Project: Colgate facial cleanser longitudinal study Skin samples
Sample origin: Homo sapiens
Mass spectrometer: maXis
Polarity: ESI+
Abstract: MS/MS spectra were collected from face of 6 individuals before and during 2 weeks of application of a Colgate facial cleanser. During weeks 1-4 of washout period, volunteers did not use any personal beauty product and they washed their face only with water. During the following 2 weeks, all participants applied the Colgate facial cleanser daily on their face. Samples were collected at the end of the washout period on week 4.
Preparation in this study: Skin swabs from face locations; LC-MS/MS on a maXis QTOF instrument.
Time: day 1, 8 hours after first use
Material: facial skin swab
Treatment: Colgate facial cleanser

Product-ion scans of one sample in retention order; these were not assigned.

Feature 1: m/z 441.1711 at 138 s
88.038 98
118.087 131
183.100 96
202.052 102
215.140 115
216.140 86
225.074 122
230.154 160
233.069 78
243.068 120
251.092 109
253.134 115
272.118 85
281.113 78
294.089 91
295.183 101
303.093 176
330.200 80
422.136 142
423.216 107
438.226 125
441.170 1000

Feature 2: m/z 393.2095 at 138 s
127.061 829
143.032 964
149.034 854
150.029 1000
158.126 891
166.074 683
176.121 756
177.066 720
182.087 964
183.134 854
204.045 927
220.114 927
241.109 768
243.138 671
255.118 732
263.119 707
283.023 793
293.106 707
327.140 915
338.194 744
376.170 817
391.195 683

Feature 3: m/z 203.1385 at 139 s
99.075 344
114.125 209
141.089 220
147.075 209
167.112 155
169.111 155
187.094 260
187.128 223
203.139 1000

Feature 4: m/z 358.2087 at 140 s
86.102 241
97.071 197
106.054 238
132.102 264
163.110 171
179.067 177
191.103 183
195.107 261
199.062 177
201.121 191
220.121 168
229.155 241
233.076 191
233.110 186
249.144 229
257.123 171
263.115 186
280.109 186
295.181 200
297.124 258
341.178 1000
342.176 212

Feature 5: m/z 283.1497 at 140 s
97.064 53
98.102 69
133.085 38
149.131 76
152.062 48
161.092 67
177.125 38
191.096 50
197.086 52
205.122 43
207.134 43
229.125 65
229.140 59
247.249 52
263.245 43
264.145 56
264.242 38
265.136 155
266.146 48
267.154 66
281.135 232
283.150 1000

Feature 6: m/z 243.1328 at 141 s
86.095 244
95.092 157
99.042 206
111.085 155
119.094 150
132.105 320
141.097 195
144.108 168
149.075 163
153.084 152
165.060 147
176.119 185
179.106 246
197.106 259
197.137 1000
198.140 239
203.049 155
207.142 399
208.150 221
224.138 216
225.125 264
228.160 150

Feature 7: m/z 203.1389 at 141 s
115.078 97
125.003 62
143.106 70
158.080 112
159.102 97
175.030 92
185.111 45
187.096 154
187.162 18
189.101 65
203.140 1000

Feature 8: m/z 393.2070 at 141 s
130.085 38
176.149 35
182.081 43
183.160 45
187.074 38
188.112 41
199.061 47
201.081 32
202.131 45
213.159 124
235.097 37
250.155 37
251.096 33
256.120 30
260.125 37
268.077 33
280.166 29
317.118 29
328.129 40
361.115 34
377.173 55
393.206 1000

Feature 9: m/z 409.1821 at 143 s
159.105 96
177.096 132
191.071 149
192.078 126
210.116 96
225.126 105
229.174 98
249.109 85
249.145 94
250.057 137
255.158 101
257.126 146
261.152 130
279.099 93
313.172 162
327.215 85
346.203 149
347.114 133
389.219 121
393.132 93
407.195 347
409.185 1000

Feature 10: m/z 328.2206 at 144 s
107.050 299
118.090 251
136.071 422
149.094 255
153.121 263
154.934 255
169.113 259
169.131 363
183.059 359
183.107 478
189.098 251
197.120 446
211.140 554
213.173 347
233.145 267
241.071 271
251.008 366
257.112 315
291.191 267
310.209 478
326.015 283
328.221 1000

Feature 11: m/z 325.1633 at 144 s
106.075 524
122.013 279
133.053 366
151.002 339
157.039 366
174.968 306
181.057 448
191.077 306
209.069 388
217.027 360
233.097 273
234.069 312
266.106 295
266.259 437
281.113 442
285.272 562
289.142 399
304.027 404
307.111 290
308.166 273
323.097 284
323.146 1000

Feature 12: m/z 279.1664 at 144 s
95.057 439
107.040 432
115.038 425
118.046 497
120.084 1000
125.098 489
149.000 475
149.027 273
165.134 295
177.095 446
186.092 489
207.071 446
213.114 281
223.115 453
233.174 324
235.001 317
237.109 432
239.115 691
243.146 590
244.171 396
261.130 935
277.138 626

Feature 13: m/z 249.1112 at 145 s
93.068 637
120.077 559
121.025 696
150.104 628
154.081 471
155.115 618
159.072 569
168.068 549
171.038 540
172.057 480
187.072 540
189.092 471
190.104 412
195.141 980
200.988 490
203.074 873
212.145 686
231.052 686
231.095 1000
231.161 990
237.019 490
243.045 657

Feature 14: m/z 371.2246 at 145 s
89.063 382
105.069 353
133.082 1000
135.044 324
161.061 435
171.082 353
177.107 500
190.071 471
191.064 365
191.098 341
209.074 506
212.091 329
215.144 477
221.134 429
245.136 371
283.162 688
297.153 500
310.134 329
313.172 329
330.108 424
351.222 376
369.193 553

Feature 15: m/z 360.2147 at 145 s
116.069 355
155.076 373
163.071 1000
173.089 332
175.076 359
180.076 383
181.048 313
181.119 387
183.094 396
189.092 815
191.062 341
199.058 332
200.096 323
222.077 392
229.109 645
231.164 428
243.125 981
321.056 304
321.133 369
327.148 327
332.205 387
342.191 392

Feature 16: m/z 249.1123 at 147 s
98.970 84
109.098 57
115.033 68
128.057 85
129.066 147
133.046 60
143.101 85
163.118 110
185.113 50
187.070 53
189.044 61
200.080 70
204.074 83
216.086 70
218.094 101
219.096 46
224.170 60
229.213 60
231.016 76
231.071 59
247.140 129
249.109 1000

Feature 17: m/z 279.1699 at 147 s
120.079 201
121.084 67
125.030 52
132.102 55
149.052 48
159.106 54
162.064 51
166.085 120
189.087 49
203.073 50
206.095 65
207.134 49
208.127 62
212.087 51
233.175 78
243.122 70
243.164 76
245.145 53
260.062 67
261.128 78
262.138 56
279.167 1000

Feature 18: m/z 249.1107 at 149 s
87.044 237
107.047 839
121.078 229
149.100 288
153.046 225
156.075 301
158.064 242
159.069 318
161.101 394
173.030 237
174.154 301
187.065 1000
189.073 301
191.109 275
191.845 229
192.056 229
193.041 263
201.019 356
204.067 525
231.088 326
231.129 458
233.081 441

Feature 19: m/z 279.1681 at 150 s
86.101 617
115.030 280
120.084 280
129.048 203
131.044 253
149.029 192
151.039 306
162.069 341
166.085 379
167.091 195
169.129 176
187.075 238
194.981 165
207.135 647
223.102 192
232.175 218
233.068 203
242.144 280
244.099 226
245.107 172
255.042 188
279.165 1000

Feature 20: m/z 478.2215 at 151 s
107.053 624
115.038 823
149.065 364
149.098 775
150.084 459
171.124 424
173.098 498
184.060 372
209.124 545
211.064 368
217.101 359
228.026 372
251.127 355
259.078 428
263.135 368
281.105 433
294.022 398
295.100 455
299.158 355
329.155 866
459.276 606
476.302 1000

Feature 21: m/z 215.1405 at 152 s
99.053 59
110.992 51
111.076 49
140.074 32
154.085 49
154.121 148
155.101 66
155.125 59
172.124 417
173.060 162
175.066 51
178.127 49
196.086 52
196.184 45
197.127 214
198.090 61
213.101 35
215.143 1000

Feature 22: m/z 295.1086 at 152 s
103.037 877
115.078 1000
133.037 867
158.995 520
161.028 429
171.084 918
175.139 510
185.081 683
196.139 602
197.076 439
201.089 520
205.066 439
233.045 480
233.131 439
235.042 530
237.210 602
241.075 806
251.088 520
276.125 755
277.091 602
279.157 500
293.105 530

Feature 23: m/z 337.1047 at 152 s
95.049 97
127.077 72
147.112 75
166.086 77
168.075 113
174.061 82
183.116 99
184.062 99
211.122 87
221.072 106
224.048 68
236.119 125
249.048 56
259.128 94
265.180 73
281.958 140
319.099 56
319.153 68
320.123 258
335.147 179
335.217 68
337.106 1000

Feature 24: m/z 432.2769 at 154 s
133.074 118
133.086 104
177.110 99
415.191 183
415.246 1000
416.260 203
417.253 46
432.275 538

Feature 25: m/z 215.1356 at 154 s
95.088 82
109.106 98
119.093 77
137.089 55
154.126 352
157.071 46
164.084 91
172.134 1000
173.033 80
173.064 148
181.134 89
197.099 67
197.131 253
198.103 47
215.139 183

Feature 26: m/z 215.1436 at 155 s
79.047 117
91.062 82
109.106 72
110.105 63
136.114 87
154.124 1000
155.083 82
155.130 44
165.084 79
172.138 758
172.979 133
173.142 197
187.031 97
197.130 130
198.136 66
215.144 294

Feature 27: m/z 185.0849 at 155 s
91.050 154
97.062 170
105.029 87
124.045 119
139.113 67
140.048 124
153.048 81
154.062 138
158.066 89
158.111 209
159.960 99
163.100 93
167.094 111
168.074 93
169.080 63
170.053 1000

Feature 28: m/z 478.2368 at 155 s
133.057 419
137.064 1000
166.138 173
177.119 175
192.116 219
204.130 277
207.107 189
263.132 217
265.099 212
265.144 196
267.170 194
277.122 371
281.124 187
285.113 200
294.101 242
295.108 346
315.130 756
459.287 956
460.250 283
460.299 226
476.245 267
476.322 516

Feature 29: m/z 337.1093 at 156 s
116.841 142
123.044 130
155.074 125
156.080 142
169.072 159
181.047 127
181.092 120
182.114 127
185.093 125
205.107 164
222.010 159
259.113 157
261.146 179
262.129 105
264.093 162
271.059 150
293.177 100
313.144 177
329.693 120
335.181 262
335.225 167
337.109 1000

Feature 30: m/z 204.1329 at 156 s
86.100 63
132.109 55
158.126 1000
159.128 61
186.120 157
204.134 588

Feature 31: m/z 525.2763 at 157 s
157.148 140
158.064 200
163.070 218
181.053 820
182.051 208
185.080 186
189.101 158
212.129 138
219.101 442
247.078 178
267.157 842
269.104 136
274.131 140
275.087 142
279.123 194
283.155 1000
317.086 170
321.123 188
323.150 180
325.092 326
325.162 302
343.110 218

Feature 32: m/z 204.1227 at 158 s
86.098 101
132.100 112
158.116 1000
159.124 71
160.126 59
186.113 322
204.121 698

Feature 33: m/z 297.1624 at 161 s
95.060 189
99.043 240
134.066 120
143.144 124
144.088 149
161.060 151
172.089 116
177.017 145
179.084 147
199.079 130
211.078 436
219.173 130
223.080 153
237.085 175
262.244 161
263.163 118
277.171 126
278.116 118
279.139 666
280.141 232
295.133 193
297.165 1000

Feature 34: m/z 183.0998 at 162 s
96.088 76
125.060 39
139.145 62
142.965 98
147.052 97
154.067 92
159.971 132
165.090 141
170.015 45
177.977 67
183.098 1000

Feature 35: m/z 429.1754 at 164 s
89.042 64
117.075 64
133.055 79
133.061 85
135.078 65
173.092 67
179.057 94
181.055 98
213.094 69
216.119 68
219.105 175
222.082 79
233.118 372
248.169 70
249.103 101
251.128 1000
261.137 73
268.128 71
273.119 68
279.126 81
427.187 69
427.236 107

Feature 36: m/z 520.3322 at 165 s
124.043 79
133.089 136
153.049 103
174.072 121
178.067 104
178.119 123
180.036 97
201.031 88
219.102 641
225.154 79
235.074 84
261.106 122
267.158 165
279.124 248
293.127 125
303.076 86
336.170 127
431.176 186
503.312 735
504.322 262
517.184 79
520.338 1000

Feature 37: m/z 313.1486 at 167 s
97.064 160
105.069 143
120.082 697
149.062 207
151.042 264
183.103 260
193.159 164
221.096 158
231.119 147
237.093 264
239.062 173
239.098 160
251.100 171
259.120 218
275.165 132
277.124 183
293.220 203
295.134 232
296.136 136
311.149 612
311.231 194
313.151 1000

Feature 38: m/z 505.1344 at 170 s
107.090 54
118.090 68
152.045 75
166.091 90
181.057 127
186.098 58
211.101 84
225.049 49
226.151 68
260.159 59
263.129 70
265.144 131
267.158 69
279.134 76
307.156 61
366.091 55
463.076 60
488.200 59
501.249 51
503.186 58
503.300 85
505.138 1000

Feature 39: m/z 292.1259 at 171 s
97.060 626
116.958 495
119.045 697
122.004 929
122.025 989
124.017 586
132.037 596
139.036 646
153.083 707
159.058 727
167.067 687
209.105 636
209.141 505
225.111 515
239.173 535
251.113 1000
256.147 505
257.139 515
261.068 747
269.075 778
274.122 495
275.124 798

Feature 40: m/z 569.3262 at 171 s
131.087 25
159.085 30
181.067 32
187.084 30
205.049 66
231.138 27
233.128 47
249.123 633
250.128 96
251.132 123
265.122 32
267.129 369
268.132 122
307.170 82
309.163 26
343.130 27
387.157 28
441.670 26
505.382 26
539.163 33
560.782 34
569.334 1000

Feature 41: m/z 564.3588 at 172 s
89.058 234
133.088 822
134.091 173
159.081 149
163.117 175
172.099 145
177.118 472
181.050 238
221.141 397
268.147 170
280.147 224
283.159 142
295.183 150
305.130 171
305.167 210
307.158 232
309.198 164
547.272 346
547.323 1000
547.362 967
548.338 381
562.275 149

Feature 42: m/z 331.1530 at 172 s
119.052 245
149.057 1000
166.085 278
169.118 440
176.057 263
181.049 303
189.090 300
195.078 263
207.069 245
209.060 256
211.074 256
216.125 336
227.112 278
250.137 300
255.101 256
272.103 238
275.202 292
277.116 502
288.122 375
295.135 372
313.145 394
329.152 253

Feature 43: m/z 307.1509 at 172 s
129.104 692
131.089 450
135.082 475
149.104 575
156.071 542
167.043 508
169.130 517
179.130 442
189.171 500
191.116 417
201.140 708
223.133 492
247.095 534
247.138 517
259.155 483
261.198 433
262.160 442
263.157 625
277.051 442
289.158 1000
290.099 458
305.147 492

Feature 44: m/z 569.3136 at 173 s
167.069 71
177.051 57
181.053 219
219.101 147
239.131 66
245.089 69
249.115 1000
250.127 57
267.127 357
267.159 56
283.154 101
307.100 68
307.162 157
308.162 68
312.115 53
338.188 56
343.157 82
351.186 67
387.155 62
405.161 72
501.206 78
552.297 63

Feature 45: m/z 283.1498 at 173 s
91.052 144
95.091 164
109.100 144
143.103 157
159.077 136
165.049 157
167.073 217
174.140 225
182.064 159
183.140 154
220.068 136
223.099 141
225.115 141
233.067 205
241.156 207
249.145 141
263.129 227
265.135 164
266.149 149
281.139 344
281.186 225
283.153 1000

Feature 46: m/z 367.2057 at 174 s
97.065 55
117.084 45
121.036 49
173.129 49
182.087 52
195.049 49
201.125 55
202.048 56
219.092 57
224.146 48
245.110 57
249.110 52
267.148 68
301.185 48
319.179 58
347.093 51
349.195 109
350.171 49
361.142 46
365.135 72
365.189 220
367.203 1000

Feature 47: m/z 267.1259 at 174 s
187.068 45
249.106 1000
250.109 134

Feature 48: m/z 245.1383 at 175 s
85.063 166
97.096 265
101.054 269
111.079 225
143.098 206
160.104 154
171.105 210
189.104 1000
189.128 249
190.104 265
208.135 186
211.121 178
211.144 202
221.073 229
226.135 194
227.111 249
227.154 324
237.004 146
239.055 154

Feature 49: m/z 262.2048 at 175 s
89.057 52
109.100 157
127.106 117
135.069 44
169.124 48
173.128 48
189.115 60
193.117 65
200.061 58
200.214 46
209.150 184
216.107 41
218.079 45
227.126 261
227.161 1000
228.167 197
237.944 62
245.137 209

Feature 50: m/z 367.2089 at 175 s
95.058 213
107.044 262
127.079 241
152.074 210
166.061 206
167.063 273
177.097 234
177.118 203
180.102 210
201.072 332
207.133 206
217.092 203
245.062 259
275.166 210
293.161 227
297.102 217
320.089 301
333.155 227
347.178 234
349.199 402
365.138 1000
365.190 584

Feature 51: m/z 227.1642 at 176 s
85.069 78
93.072 86
99.046 85
109.066 101
109.104 408
119.088 104
123.080 80
127.085 156
127.117 1000
128.123 149
133.109 135
147.113 72
151.118 174
155.107 77
159.101 102
167.139 81
169.122 150
181.134 83
191.147 124
209.121 88
209.156 807
210.163 98

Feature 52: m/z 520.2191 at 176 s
110.063 169
116.069 162
163.043 164
209.149 169
213.116 192
218.073 185
247.127 292
257.112 181
267.160 1000
275.125 410
287.129 197
291.132 340
293.142 405
303.091 343
304.084 308
305.092 157
319.097 164
371.106 245
445.186 306
446.197 373
471.158 155
517.237 356

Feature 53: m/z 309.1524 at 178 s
89.059 32
99.044 34
99.085 50
107.088 36
120.085 57
137.064 67
137.102 30
139.054 42
141.099 33
163.094 32
166.058 35
203.195 31
215.070 31
251.184 44
271.169 33
273.176 29
291.137 67
291.212 30
293.194 43
293.212 46
307.153 52
309.149 1000

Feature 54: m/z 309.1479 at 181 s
144.004 399
160.127 399
169.122 509
173.123 527
181.039 337
181.096 436
181.134 516
185.098 411
209.115 393
210.155 337
233.140 337
233.203 497
237.092 417
244.149 380
266.148 356
289.142 350
291.134 644
291.152 620
291.193 552
294.084 337
307.165 1000
307.184 803

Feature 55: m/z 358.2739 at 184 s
86.098 131
123.114 156
133.089 120
147.113 125
163.069 214
167.071 133
177.091 133
181.055 140
199.180 709
200.178 323
202.105 167
209.130 167
216.125 127
227.174 1000
228.177 296
233.069 129
235.086 135
243.096 125
245.183 342
356.207 135
356.233 216
358.269 525

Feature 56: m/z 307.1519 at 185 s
100.047 33
109.060 26
111.078 38
113.033 17
133.091 19
149.056 19
153.091 28
159.117 21
189.128 22
205.098 27
209.075 18
211.072 37
227.127 19
242.086 28
245.102 17
261.059 21
263.099 36
272.158 21
289.176 19
291.102 88
305.137 40
307.147 1000

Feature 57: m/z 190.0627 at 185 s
93.073 65
97.100 154
98.099 48
101.096 43
102.099 54
107.085 80
125.095 710
126.094 72
143.109 47
144.113 46
147.064 40
149.998 49
153.085 53
153.105 41
161.097 71
163.065 47
171.100 1000
172.106 40
190.061 583

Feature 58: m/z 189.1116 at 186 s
83.082 25
95.082 6
97.099 51
107.082 19
112.052 6
117.068 6
125.093 105
126.099 5
135.082 9
143.101 6
153.090 19
154.091 7
171.098 96
172.113 5
173.115 11
182.086 6
189.109 1000

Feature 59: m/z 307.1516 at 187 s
135.085 15
163.064 15
169.133 13
174.100 17
175.100 14
189.132 13
196.135 16
209.124 14
210.101 13
231.136 18
245.165 11
247.178 14
263.090 15
272.174 12
274.166 15
277.101 13
288.188 17
289.138 20
289.187 12
305.144 38
305.181 19
307.156 1000

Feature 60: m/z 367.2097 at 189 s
86.098 57
97.066 49
133.104 49
156.080 59
166.082 82
170.095 54
191.092 50
204.051 59
251.091 45
289.182 62
291.163 65
292.188 46
293.164 52
309.169 195
310.168 59
327.123 48
329.132 54
351.176 60
351.214 122
365.133 315
365.192 307
367.209 1000

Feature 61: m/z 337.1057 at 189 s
85.063 64
86.095 83
123.114 67
127.078 74
139.056 83
145.087 65
145.097 57
161.130 63
169.089 64
171.003 84
198.160 66
221.148 71
239.097 72
243.130 66
246.190 67
271.194 66
277.143 70
319.149 134
319.195 67
335.139 99
335.185 304
337.105 1000

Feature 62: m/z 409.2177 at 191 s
135.103 70
135.120 72
199.147 71
210.090 76
217.162 114
248.134 95
253.120 73
255.066 105
283.107 80
306.157 75
315.089 73
319.153 78
363.200 74
365.195 100
366.252 92
375.169 76
375.202 77
391.200 109
407.159 115
407.207 346
407.247 90
409.221 1000

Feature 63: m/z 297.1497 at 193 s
95.085 215
96.087 268
160.117 224
163.074 230
175.154 224
185.103 271
187.160 249
211.079 414
217.159 259
219.070 224
223.078 308
225.093 492
233.156 436
237.088 598
238.096 246
240.091 234
249.087 224
261.127 483
278.178 293
279.136 1000
279.192 405
280.137 265
